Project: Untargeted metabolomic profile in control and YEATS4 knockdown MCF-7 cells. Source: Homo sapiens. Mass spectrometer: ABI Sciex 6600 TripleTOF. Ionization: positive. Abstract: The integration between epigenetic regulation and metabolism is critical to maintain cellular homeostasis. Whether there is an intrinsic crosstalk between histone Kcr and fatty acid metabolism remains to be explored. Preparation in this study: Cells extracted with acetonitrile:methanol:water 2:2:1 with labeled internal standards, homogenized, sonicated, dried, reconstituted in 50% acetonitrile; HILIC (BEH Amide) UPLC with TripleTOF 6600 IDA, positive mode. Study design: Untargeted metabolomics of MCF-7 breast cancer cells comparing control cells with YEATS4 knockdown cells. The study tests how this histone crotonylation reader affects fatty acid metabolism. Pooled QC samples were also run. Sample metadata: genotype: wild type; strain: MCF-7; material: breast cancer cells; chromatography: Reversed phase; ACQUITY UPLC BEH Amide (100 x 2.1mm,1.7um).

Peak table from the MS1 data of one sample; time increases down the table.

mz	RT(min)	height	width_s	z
158.050	6.97	7.3e3	3	-
274.102	6.97	6.4e3	4	1
269.087	6.97	5.0e3	4	-
292.113	6.97	3.5e3	4	-
314.097	6.97	2.3e3	3	-
778.131	6.97	2.3e3	4	-
857.975	6.97	1.9e3	4	-
458.148	6.97	1.8e3	4	-
857.724	6.97	1.7e3	4	2
800.114	6.97	1.5e3	3	-
983.022	6.97	1.2e3	3	2
589.068	6.98	1.2e4	4	-
567.086	6.98	1.1e4	3	-
420.179	6.98	6.2e3	4	-
729.078	6.98	5.1e3	3	1
605.038	6.98	2.8e3	3	-
546.224	6.98	2.8e3	4	-
535.247	6.98	1.8e3	3	-
913.123	6.98	1.4e3	4	-
611.051	6.98	1.4e3	6	-
274.981	6.98	1.3e3	2	-
146.031	6.98	1.3e3	57	-
380.092	6.98	1.2e3	3	-
345.084	6.99	1.1e4	7	-
457.210	6.99	1.6e3	7	-
487.280	7.00	9.1e3	9	1
303.598	7.00	5.0e3	3	-
961.524	7.00	3.3e3	4	1
196.080	7.00	1.4e3	25	-
855.457	7.00	1.4e3	5	-
507.802	7.00	1.3e3	4	-
124.090	7.02	1.0e4	39	1
186.083	7.02	5.5e3	6	1
606.116	7.02	3.1e3	7	1
144.069	7.02	2.4e3	7	-
606.286	7.02	1.4e3	12	-
339.111	7.03	5.9e3	5	-
661.863	7.03	3.2e3	4	2
342.179	7.03	2.2e3	4	-
313.076	7.04	3.6e3	3	-
291.093	7.04	3.3e3	3	-
238.046	7.04	2.9e3	5	-
508.191	7.04	2.7e3	7	-
881.813	7.04	2.6e3	4	3
661.612	7.04	1.9e3	3	2
169.139	7.04	1.9e3	46	-
137.050	7.04	1.4e3	4	-
275.181	7.05	5.2e3	5	-
564.322	7.05	5.2e3	4	2
416.231	7.05	4.7e3	5	1
1127.642	7.05	4.0e3	4	1
589.308	7.05	3.6e3	3	-
446.252	7.05	1.6e3	4	-
330.086	7.07	1.3e4	20	1
757.119	7.07	5.2e3	3	1
818.416	7.07	5.1e3	4	2
361.092	7.07	4.2e3	9	1
647.388	7.07	2.6e3	5	1
575.315	7.07	2.3e3	4	1
93.047	7.07	2.2e3	27	-
377.068	7.07	1.8e3	9	-
290.156	7.07	1.7e3	5	-
277.150	7.08	1.0e4	4	1
343.247	7.08	9.4e3	9	1
98.978	7.08	6.5e3	34	-
264.112	7.08	3.7e3	6	-
83.062	7.08	3.3e3	26	-
358.135	7.08	2.6e3	10	-
387.213	7.08	2.2e3	6	-
401.229	7.08	1.9e3	8	-
244.175	7.08	1.7e3	22	-
450.178	7.08	1.6e3	3	-
1184.574	7.08	1.6e3	3	-
95.063	7.08	1.5e3	28	-
82.055	7.08	1.4e3	26	-
81.047	7.08	1.4e3	23	-
359.206	7.08	1.4e3	10	-
245.066	7.09	1.0e4	9	1
134.031	7.09	7.9e3	16	-
175.125	7.09	7.8e3	25	-
366.112	7.09	2.8e3	4	-
261.040	7.09	2.7e3	6	-
400.246	7.09	2.6e3	7	-
1005.512	7.09	2.3e3	3	3
328.069	7.09	2.1e3	5	-
1187.109	7.09	1.8e3	3	2
1198.104	7.09	1.8e3	3	2
289.173	7.09	1.5e3	5	-
1103.397	7.09	1.3e3	3	2
324.057	7.11	4.4e3	5	-
378.071	7.11	3.3e3	4	-
586.260	7.11	3.0e3	3	-
374.229	7.11	2.4e3	7	-
420.179	7.11	2.2e3	4	-
928.569	7.11	1.5e3	11	2
302.075	7.12	6.3e3	7	1
1189.703	7.12	3.4e3	3	2
793.468	7.12	3.3e3	3	3
168.071	7.12	1.9e3	15	-
431.195	7.12	1.8e3	5	-
